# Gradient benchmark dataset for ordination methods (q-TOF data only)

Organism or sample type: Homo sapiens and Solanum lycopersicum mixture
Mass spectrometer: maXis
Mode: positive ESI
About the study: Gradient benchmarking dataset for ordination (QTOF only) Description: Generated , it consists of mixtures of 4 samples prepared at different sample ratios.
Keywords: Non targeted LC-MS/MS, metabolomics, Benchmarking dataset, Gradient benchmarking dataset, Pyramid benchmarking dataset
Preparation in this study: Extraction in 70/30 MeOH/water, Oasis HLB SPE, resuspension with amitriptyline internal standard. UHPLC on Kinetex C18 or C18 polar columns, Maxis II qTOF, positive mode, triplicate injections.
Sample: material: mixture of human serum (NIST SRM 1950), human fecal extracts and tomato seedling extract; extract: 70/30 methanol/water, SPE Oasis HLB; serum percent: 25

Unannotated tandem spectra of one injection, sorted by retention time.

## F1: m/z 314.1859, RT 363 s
strong (>30%): 131.0490 103.0548 138.0911 161.0601
medium (5-30%): 135.0426 153.1207
weak (<5%): 132.0511 161.1323 104.0540 112.0745

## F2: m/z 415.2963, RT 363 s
strong (>30%): 357.2784 161.1307 135.1193 273.2254 109.1012 201.1620 255.2126 147.1175 121.0992 173.1355

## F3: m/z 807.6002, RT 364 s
strong (>30%): 415.2841
medium (5-30%): 416.2877 433.2948 357.2808
weak (<5%): 417.2894 434.2971 358.2848

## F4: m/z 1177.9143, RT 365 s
strong (>30%): 357.2800
medium (5-30%): 358.2833 375.2913 785.5975 339.2699
weak (<5%): 786.6021 376.2944 359.2862

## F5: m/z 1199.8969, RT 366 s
strong (>30%): 415.2845
medium (5-30%): 416.2879 433.2957 807.5752
weak (<5%): 808.5782 417.2911 434.2981

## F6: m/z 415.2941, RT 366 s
strong (>30%): 357.2830 413.2679 261.1895 358.2816 161.1331 147.1163 215.1810 109.1003 135.1136 149.1326

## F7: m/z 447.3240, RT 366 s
strong (>30%): 315.2352 429.3061 411.2920 297.2234 187.1500 173.1330 133.1004
medium (5-30%): 412.2986 145.1007 333.2483

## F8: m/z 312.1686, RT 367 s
strong (>30%): 169.0644 141.0696 227.0720
medium (5-30%): 197.0599 199.0755 170.0684 131.0473 142.0725 103.0541 228.0748

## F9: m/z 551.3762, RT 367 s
strong (>30%): 180.1021
medium (5-30%): 136.1113 259.1827 181.1063 426.2771
weak (<5%): 126.0926 260.1881 261.1897 300.1856 124.0754

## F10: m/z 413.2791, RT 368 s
strong (>30%): 355.2617 211.1483 199.1508
medium (5-30%): 337.2500 214.1685 107.0831 261.1898 356.2729 151.0755 161.1331

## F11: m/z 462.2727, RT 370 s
strong (>30%): 419.2208 195.0032 299.2620
medium (5-30%): 420.2239 300.2635 120.9653 176.9928 339.2534 205.1253 189.0904

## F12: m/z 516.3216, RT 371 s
strong (>30%): 457.2341
medium (5-30%): 146.9821 184.0727 458.2396 311.2596 104.1058 516.3193 312.2641 459.2382 413.2098

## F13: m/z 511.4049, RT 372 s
strong (>30%): 137.1056 475.3697 321.2589 339.2758 476.3693
medium (5-30%): 493.3787 138.1123 201.1625 236.0941 492.3052

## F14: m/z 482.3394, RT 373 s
strong (>30%): 184.0743
medium (5-30%): 423.1929 165.0936 189.1260 149.0959 311.2578
weak (<5%): 215.1810 124.9997 136.1178 185.0762

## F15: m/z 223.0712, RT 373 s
strong (>30%): 209.0115 191.0030 207.0323 169.0359
medium (5-30%): 211.0072 214.9927 196.9800 192.9992 172.0153 192.0022

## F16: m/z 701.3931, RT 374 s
strong (>30%): 539.3203 540.3217
medium (5-30%): 365.1062 393.2658 347.1000 278.1463 394.2656 203.0262 541.3345 193.1631

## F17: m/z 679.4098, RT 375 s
strong (>30%): 263.2369 337.2752 245.2283
medium (5-30%): 175.1477 338.2786 264.2397 109.1014 161.1340 246.2295 135.1161

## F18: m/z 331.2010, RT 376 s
strong (>30%): 215.1082 285.1857 225.1282 267.1757 243.1385
medium (5-30%): 191.1059 173.0582 197.0985 216.1117 203.1079

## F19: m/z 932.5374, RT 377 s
strong (>30%): 187.1095
medium (5-30%): 129.1045 188.1068 473.3357 187.0757 209.0934 607.2870 500.2416 259.0916 387.1428

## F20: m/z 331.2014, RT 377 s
strong (>30%): 215.1075 285.1863 267.1752
medium (5-30%): 225.1286 191.1071 197.0964 243.1387 173.0598 229.1230 216.1113

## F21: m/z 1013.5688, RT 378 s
strong (>30%): 353.1739
medium (5-30%): 354.1770 371.1833
weak (<5%): 683.3569 307.1698 355.1796

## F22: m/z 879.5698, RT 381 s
strong (>30%): 299.2596 440.2795
medium (5-30%): 300.2616 422.2670 441.2833 379.2308 423.2784 268.2657
weak (<5%): 198.0534 424.2846

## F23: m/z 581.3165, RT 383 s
strong (>30%): 263.2376 245.2272 337.2754
medium (5-30%): 264.2413 109.1007 95.0858 161.1331 151.1481 246.2313 163.1485

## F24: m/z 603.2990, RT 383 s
strong (>30%): 377.2691
medium (5-30%): 378.2695 249.0046 230.9946 341.0539 337.2076
weak (<5%): 603.3046 379.2817 359.2590 601.3624

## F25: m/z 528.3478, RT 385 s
strong (>30%): 492.3130 339.2707 236.0922 493.3173
medium (5-30%): 215.1801 321.2586 229.1591 201.1641 340.2730 147.1168

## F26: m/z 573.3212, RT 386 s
strong (>30%): 313.2761
medium (5-30%): 314.2795 155.0113
weak (<5%): 239.2382 173.0222 98.9831 335.0753 261.0381 315.2784

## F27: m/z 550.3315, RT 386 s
strong (>30%): 532.3049
medium (5-30%): 533.3104 548.3020 184.0729 532.2477 397.2740 176.0272 119.0741
weak (<5%): 548.3515 173.1291

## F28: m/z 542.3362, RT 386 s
strong (>30%): 146.9823 184.0720 337.2779 483.2545 338.2771
medium (5-30%): 240.0999 359.2600 337.2065 484.2589 109.0990

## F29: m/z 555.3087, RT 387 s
strong (>30%): 155.0107
medium (5-30%): 313.2787 98.9825 239.2428 109.0987 133.1023 165.0970
weak (<5%): 240.0999 95.0872 314.2646

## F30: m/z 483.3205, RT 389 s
strong (>30%): 483.3139 184.0733 333.2447
medium (5-30%): 151.0753 104.1081 324.2791 334.2506 165.0919 185.0753 125.0001

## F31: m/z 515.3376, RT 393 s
strong (>30%): 261.2221 243.2114
medium (5-30%): 335.2590 135.1169 121.1003 187.1478 262.2260 109.0988 149.1327 95.0851

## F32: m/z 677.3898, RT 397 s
strong (>30%): 349.2359
medium (5-30%): 350.2376 515.3209 516.3239
weak (<5%): 104.1055 353.2998 365.1086

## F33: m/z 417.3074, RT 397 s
strong (>30%): 145.0606 237.2240 106.0488 116.0322 266.2540
medium (5-30%): 161.1303 163.0707 219.2147 255.2122 121.1004

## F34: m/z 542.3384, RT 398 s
strong (>30%): 483.2493 184.0736 104.1060
medium (5-30%): 484.2536 146.9812 337.2745
weak (<5%): 485.2557 338.2774 502.3304 439.2240

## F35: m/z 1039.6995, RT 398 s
strong (>30%): 520.3417
medium (5-30%): 184.0734 521.3455 104.1063 502.3318
weak (<5%): 522.3466

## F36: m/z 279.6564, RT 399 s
strong (>30%): 184.0733 190.9629 216.9793 104.1065 124.9986
medium (5-30%): 198.9684 149.0194 228.9786 172.9526 136.9292

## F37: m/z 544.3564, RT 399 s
strong (>30%): 184.0737
medium (5-30%): 104.1065 483.2511 185.0770 124.9992
weak (<5%): 484.2538 526.3328 146.9814 258.1108 86.0955

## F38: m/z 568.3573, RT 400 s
strong (>30%): 184.0734
medium (5-30%): 104.1061 507.2480 508.2533 185.0764 146.9812 124.9986
weak (<5%): 86.0963 258.1108 550.3298

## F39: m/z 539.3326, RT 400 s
strong (>30%): 483.2507 104.1066
medium (5-30%): 184.0733 146.9807 337.2769 484.2561
weak (<5%): 502.3291 439.2250 537.3050 444.3574

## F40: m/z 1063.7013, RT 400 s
strong (>30%): 520.3428 544.3414 184.0738 104.1067
medium (5-30%): 545.3436 521.3456 542.3281 483.2488 566.3235 502.3373

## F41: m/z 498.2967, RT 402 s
strong (>30%): 313.2749
medium (5-30%): 184.0718 314.2798 155.0123 144.0806 98.9826 173.0198 280.2646 337.2780 315.2747

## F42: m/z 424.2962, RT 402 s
strong (>30%): 252.2715
medium (5-30%): 270.2811 407.3445 253.2696 408.3475 271.2888 142.0229 119.0837 173.1039 225.1396

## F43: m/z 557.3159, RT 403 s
strong (>30%): 313.2750 239.2380
medium (5-30%): 314.2778 257.2471 109.1002 95.0845 240.2400 221.2257 123.1164 191.0015

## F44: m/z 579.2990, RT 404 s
strong (>30%): 353.2671
medium (5-30%): 354.2708 249.0028 230.9942 341.0531
weak (<5%): 395.2854 212.9830 481.3109 149.0206 355.2755

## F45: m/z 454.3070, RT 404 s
strong (>30%): 313.2751
medium (5-30%): 314.2784 282.2821 257.2475 155.0092 239.2364 109.1017
weak (<5%): 315.2796 258.2468 98.9821

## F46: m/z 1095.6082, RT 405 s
strong (>30%): 539.2913
medium (5-30%): 540.2946 537.3061 239.2373 313.2755 538.3110 541.2885 240.2419 191.0011
weak (<5%): 257.2476

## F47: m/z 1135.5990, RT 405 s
strong (>30%): 579.2856 353.2686
medium (5-30%): 354.2724 580.2881 581.2869
weak (<5%): 230.9915 341.0532 582.2893 539.2944 249.0033

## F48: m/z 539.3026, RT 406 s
strong (>30%): 537.3052
medium (5-30%): 239.2381 191.0011 313.2728 111.0426 109.0275 132.9965 537.2406 151.0068
weak (<5%): 209.0122

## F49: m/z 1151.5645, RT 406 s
strong (>30%): 595.2484
medium (5-30%): 596.2517 613.2570 597.2543 614.2611 925.5311
weak (<5%): 636.2612 339.2874 155.0687 601.2750

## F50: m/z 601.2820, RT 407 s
strong (>30%): 339.2903
medium (5-30%): 340.2917 155.0115 265.2554 98.9841 270.9887 341.2942 261.0396 149.1310
weak (<5%): 135.1154

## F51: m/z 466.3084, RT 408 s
strong (>30%): 325.2772 151.0749
medium (5-30%): 326.2827 191.1090 294.2744 135.1169 152.0762 184.0713 348.2581 155.0132

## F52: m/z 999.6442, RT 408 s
strong (>30%): 437.3065 235.1328 187.1484 191.1803 201.1655 203.1790 481.2928 453.3016 439.3242
medium (5-30%): 189.1641

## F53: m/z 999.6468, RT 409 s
strong (>30%): 437.3060 235.1322 201.1640 391.3035 481.2984 455.3184 438.3108
medium (5-30%): 187.1496 453.3009 203.1800

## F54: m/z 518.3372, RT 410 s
strong (>30%): 184.0736 146.9823 313.2746 459.2520
medium (5-30%): 104.1080 314.2773 124.9991 460.2552 240.1021 502.3334

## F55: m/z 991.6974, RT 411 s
strong (>30%): 184.0748 496.3430
medium (5-30%): 497.3448 185.0763 518.3318
weak (<5%): 519.3200 104.1047 714.6246 622.0327 597.2343

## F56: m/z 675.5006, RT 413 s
strong (>30%): 349.2359
medium (5-30%): 350.2388
weak (<5%): 351.2429

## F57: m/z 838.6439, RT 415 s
strong (>30%): 255.2137 161.1323 820.6134
medium (5-30%): 256.2172 261.2230 114.0911 147.1166 821.6032 187.1454 145.0991

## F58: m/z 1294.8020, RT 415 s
strong (>30%): 416.3560 398.3443 838.6154
medium (5-30%): 261.2237 255.2142 155.0730 273.2216 213.1176 369.2440 147.1156

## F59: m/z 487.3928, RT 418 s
strong (>30%): 313.2734 314.2771
medium (5-30%): 189.0511 214.1669 109.0842 98.9898 173.1348 321.1502 419.1800 454.2968

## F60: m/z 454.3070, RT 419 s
strong (>30%): 313.2748
medium (5-30%): 314.2784 282.2801
weak (<5%): 283.2848 155.0105 239.2385 98.9833

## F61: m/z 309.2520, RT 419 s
strong (>30%): 95.0853 93.0690 107.0855
medium (5-30%): 105.0681 91.0522 121.1008 109.0998 81.0662 135.1170 79.0524

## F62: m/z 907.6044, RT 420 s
strong (>30%): 313.2739 454.2946
medium (5-30%): 314.2796 436.2838 455.2983 393.2417 282.2806
weak (<5%): 216.0656 437.2890 456.2986

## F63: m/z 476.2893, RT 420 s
strong (>30%): 433.2350 165.0928 313.2753 195.0027
medium (5-30%): 434.2398 314.2758 415.2251 353.2615 120.9642 176.9894

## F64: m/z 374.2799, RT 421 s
strong (>30%): 123.0432
medium (5-30%): 163.0765 149.0603 145.0633 131.0481 301.1815
weak (<5%): 137.0601 107.0482 302.1894 124.0473

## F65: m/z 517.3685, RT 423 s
strong (>30%): 459.2499
medium (5-30%): 104.1065 313.2758 460.2552 146.9808 184.0737 314.2767 478.3321
weak (<5%): 105.1094 415.2279

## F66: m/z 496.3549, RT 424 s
strong (>30%): 184.0739
medium (5-30%): 104.1064 124.9995 185.0773
weak (<5%): 313.2754 478.3316 258.1123 86.0959

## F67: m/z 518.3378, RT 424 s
strong (>30%): 459.2501
medium (5-30%): 104.1062 313.2756 460.2538 146.9820
weak (<5%): 461.2555 314.2780 184.0735 478.3330 216.9801

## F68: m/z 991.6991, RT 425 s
strong (>30%): 496.3417
medium (5-30%): 497.3452 184.0740 104.1064 478.3316
weak (<5%): 498.3483

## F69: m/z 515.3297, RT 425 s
strong (>30%): 459.2499 104.1063
medium (5-30%): 313.2756 146.9825 478.3285 460.2541 216.9790 184.0740
weak (<5%): 415.2225 449.1998

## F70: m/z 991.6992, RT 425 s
strong (>30%): 496.3422
medium (5-30%): 184.0739 497.3454 104.1064 478.3311
weak (<5%): 498.3471

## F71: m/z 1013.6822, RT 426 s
strong (>30%): 518.3232 459.2510
medium (5-30%): 104.1065 519.3267 460.2528 496.3420
weak (<5%): 520.3311 510.3574 105.1100

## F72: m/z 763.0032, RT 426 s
strong (>30%): 104.1062 459.2487
medium (5-30%): 518.3258 184.0739 478.3260 496.3383 313.2747 460.2476
weak (<5%): 479.3328 105.1101

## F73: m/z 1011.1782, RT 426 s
strong (>30%): 518.3243 104.1066 459.2515
medium (5-30%): 519.3284 496.3413 460.2574
weak (<5%): 510.3584 184.0759 478.3314 520.3344

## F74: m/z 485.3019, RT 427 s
strong (>30%): 313.2753
medium (5-30%): 314.2786 155.0101 98.9823
weak (<5%): 239.2376 173.0217 315.2822 109.1000 184.0729 95.0837

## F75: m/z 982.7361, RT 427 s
strong (>30%): 518.3258 496.3427 104.1070 184.0744 459.2503
medium (5-30%): 519.3278 497.3467 460.2540
weak (<5%): 478.3328 520.3317

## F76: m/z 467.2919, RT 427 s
strong (>30%): 189.1267 149.0956 155.0106
medium (5-30%): 150.0994 313.2736 190.1310 203.1451 175.1118 98.9845 314.2772

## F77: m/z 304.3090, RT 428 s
strong (>30%): 212.2386 91.0528
medium (5-30%): 213.2432 190.9677 228.9776 119.0827 95.0545 173.1392
weak (<5%): 169.0738 96.0531

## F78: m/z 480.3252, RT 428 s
strong (>30%): 165.0916 339.2902
medium (5-30%): 340.2921 308.2966 166.0961 135.1146 121.0996 137.0957 109.0993 191.1830

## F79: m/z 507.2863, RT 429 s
strong (>30%): 195.0023 313.2781 176.9954
medium (5-30%): 415.2269 184.0741 269.0407 104.1059 192.0496 314.2806 98.9830

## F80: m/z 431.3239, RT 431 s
strong (>30%): 145.0598 106.0488 280.2630 149.0967
medium (5-30%): 163.0700 189.1253 116.0323 331.2246 233.2252 150.1024

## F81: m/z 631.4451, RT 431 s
strong (>30%): 335.1920 353.2020
medium (5-30%): 354.1994 336.1919 317.1794 629.3475 318.1870 489.2713 333.1522
weak (<5%): 231.0272

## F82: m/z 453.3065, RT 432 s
strong (>30%): 366.2614 435.2858
medium (5-30%): 367.2636 128.0363 175.1133 109.1041 184.0773 335.1917 366.2271 368.2693

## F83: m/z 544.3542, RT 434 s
strong (>30%): 184.0735 146.9825
medium (5-30%): 339.2911 485.2638 104.1066
weak (<5%): 125.0005 86.0966 185.0772 340.3016 486.2790

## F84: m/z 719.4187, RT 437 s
strong (>30%): 491.2649 469.2092 492.2747
medium (5-30%): 307.2288 470.2121 251.1221 469.2828 557.3444 97.0246 393.2680

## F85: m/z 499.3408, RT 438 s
strong (>30%): 184.0729
medium (5-30%): 337.2767 185.0766 469.3682 415.3186 263.2383 338.2784 459.2582 147.1195 119.0861

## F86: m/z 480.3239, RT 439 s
strong (>30%): 339.2909
medium (5-30%): 165.0912 308.2963 340.2922 205.1201 265.2539
weak (<5%): 309.2957 109.1009 173.0238 95.0881

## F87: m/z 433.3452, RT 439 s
strong (>30%): 289.2172 189.1662 283.2433 161.1340 301.2562 273.2223 255.2135
medium (5-30%): 147.1183 175.1495 133.1035

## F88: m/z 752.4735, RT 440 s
strong (>30%): 308.0934 179.0496 165.0894
medium (5-30%): 233.0620 162.0210 309.0988 427.3620 310.0913
weak (<5%): 419.2912 235.0575

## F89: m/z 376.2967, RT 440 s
strong (>30%): 123.0437
medium (5-30%): 149.0621 163.0774 107.0473 303.1958 145.0667
weak (<5%): 133.0648 131.0471 147.0822 109.1037

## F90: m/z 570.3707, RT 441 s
strong (>30%): 184.0739
medium (5-30%): 104.1067 475.2079 185.0763
weak (<5%): 476.2186 552.3459 124.9977 228.9735 552.3149 495.2444

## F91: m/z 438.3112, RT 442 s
strong (>30%): 266.2863
medium (5-30%): 284.2979 267.2881 155.0119
weak (<5%): 364.2598 158.0936 285.2976 84.0819 133.0987

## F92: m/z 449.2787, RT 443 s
strong (>30%): 337.2766 112.9991
medium (5-30%): 149.0958 169.0241 189.1281 338.2765 109.0998 263.2349 147.1171 187.0352

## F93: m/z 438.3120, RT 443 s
strong (>30%): 266.2857
medium (5-30%): 267.2903 284.2957 155.0099 285.2986
weak (<5%): 420.2921

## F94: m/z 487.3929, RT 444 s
strong (>30%): 204.9789 337.2049 242.9965 186.9695 473.2020 419.1806 437.2024 150.9463 224.9955 190.9636

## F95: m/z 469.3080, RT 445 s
strong (>30%): 155.0104 98.9837
medium (5-30%): 205.1589 201.1626 147.1152 189.1585 203.1793 187.1476 229.0495 109.1009

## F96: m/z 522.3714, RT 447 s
strong (>30%): 184.0737
medium (5-30%): 104.1064 185.0771
weak (<5%): 124.9994 504.3474 339.2910 258.1116

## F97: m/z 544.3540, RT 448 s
strong (>30%): 485.2667 104.1059
medium (5-30%): 486.2710 146.9818 339.2921 184.0722
weak (<5%): 340.2960 441.2423 487.2751 504.3481

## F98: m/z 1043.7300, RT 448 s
strong (>30%): 522.3580
medium (5-30%): 523.3615 184.0737 104.1061 504.3490
weak (<5%): 524.3640

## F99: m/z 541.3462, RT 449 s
strong (>30%): 485.2661 104.1059
medium (5-30%): 339.2911 146.9817 144.0811 184.0737 504.3472 475.2153 486.2687 216.9804

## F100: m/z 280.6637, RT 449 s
strong (>30%): 184.0750 104.1068 216.9765 190.9638
medium (5-30%): 198.9675 172.9522 228.9783 149.0125 124.9999 131.0014

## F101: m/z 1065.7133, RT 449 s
strong (>30%): 544.3397 104.1063 485.2665
medium (5-30%): 522.3541 545.3450 184.0754 105.1116 486.2678 523.3627
weak (<5%): 155.0688

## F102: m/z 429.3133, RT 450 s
strong (>30%): 411.2922 393.2823 267.1765 229.1585
medium (5-30%): 412.2946 297.2240 185.1330 285.1863 165.1265 315.2352

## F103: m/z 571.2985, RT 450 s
strong (>30%): 486.1938 338.1386 373.1094 310.1443 192.1044 201.0564 184.0741 458.1995 336.1606 112.0746

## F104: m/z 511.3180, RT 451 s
strong (>30%): 339.2913
medium (5-30%): 184.0745 340.2946 155.0120 98.9838 173.0200
weak (<5%): 265.2546 135.1155 341.2964 121.1019

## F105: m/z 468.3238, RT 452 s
strong (>30%): 155.0107 327.2909 98.9839
medium (5-30%): 296.3010 328.2950 173.0211 109.1014 156.0157 229.0439 95.0863

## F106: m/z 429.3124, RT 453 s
strong (>30%): 411.2910 267.1740 111.0799 285.1852 393.2784 229.1580 315.2329 133.1001 159.1173
medium (5-30%): 107.0866

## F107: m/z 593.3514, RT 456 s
strong (>30%): 301.1563 180.1033
medium (5-30%): 302.1595 466.2353
weak (<5%): 273.1606 181.1092 467.2415

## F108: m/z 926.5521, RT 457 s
strong (>30%): 371.1396 484.2314 597.3087 485.2304 456.2259
medium (5-30%): 668.3442 359.2230 343.1503 384.2307 274.0854

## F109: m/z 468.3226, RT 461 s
strong (>30%): 327.2897
medium (5-30%): 155.0105 296.2970 98.9871 328.2950 173.0219 119.0837 109.1010 189.1306 355.2070

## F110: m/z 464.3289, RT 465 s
strong (>30%): 292.3008
medium (5-30%): 310.3127 293.3038 155.0089 446.3015
weak (<5%): 311.3172 390.2775 98.9846 149.0907 310.2708

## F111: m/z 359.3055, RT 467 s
strong (>30%): 135.1169 149.1325 107.0852 121.1004 95.0856
medium (5-30%): 109.1003 93.0699 189.1652 159.1186 133.1010

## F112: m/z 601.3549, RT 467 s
strong (>30%): 341.3066
medium (5-30%): 342.3103 155.0122 343.3125
weak (<5%): 98.9840 261.0370 201.1669 173.0169 285.2775 109.0980

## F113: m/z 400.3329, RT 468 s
strong (>30%): 135.1175 163.1491 149.1349 323.2733 109.1009 189.1657 147.1193 107.0834 359.2914 95.0861

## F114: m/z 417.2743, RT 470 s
strong (>30%): 137.0596 315.2327 177.0917 339.2292 357.2428 213.1659 215.1813 121.0998 161.1357 159.1165

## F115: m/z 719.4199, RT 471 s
strong (>30%): 441.1745 717.3870 519.2982 369.1947 491.2611
medium (5-30%): 371.1950 163.1479 442.1828 165.0885 520.2924

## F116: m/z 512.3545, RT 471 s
strong (>30%): 184.0750 494.3281 177.1278 218.0821 236.0928 323.2788 191.1450 136.0420
medium (5-30%): 203.1806 189.1624

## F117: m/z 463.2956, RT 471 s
strong (>30%): 337.2737
medium (5-30%): 338.2769 183.0433 95.0849 155.0135 127.0162 109.1014 98.9844 149.0942 201.0537

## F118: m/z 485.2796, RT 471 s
strong (>30%): 148.9978 337.2736
medium (5-30%): 109.1014 338.2808 293.1787 468.2844 135.1171 370.2335 223.0429 123.1172
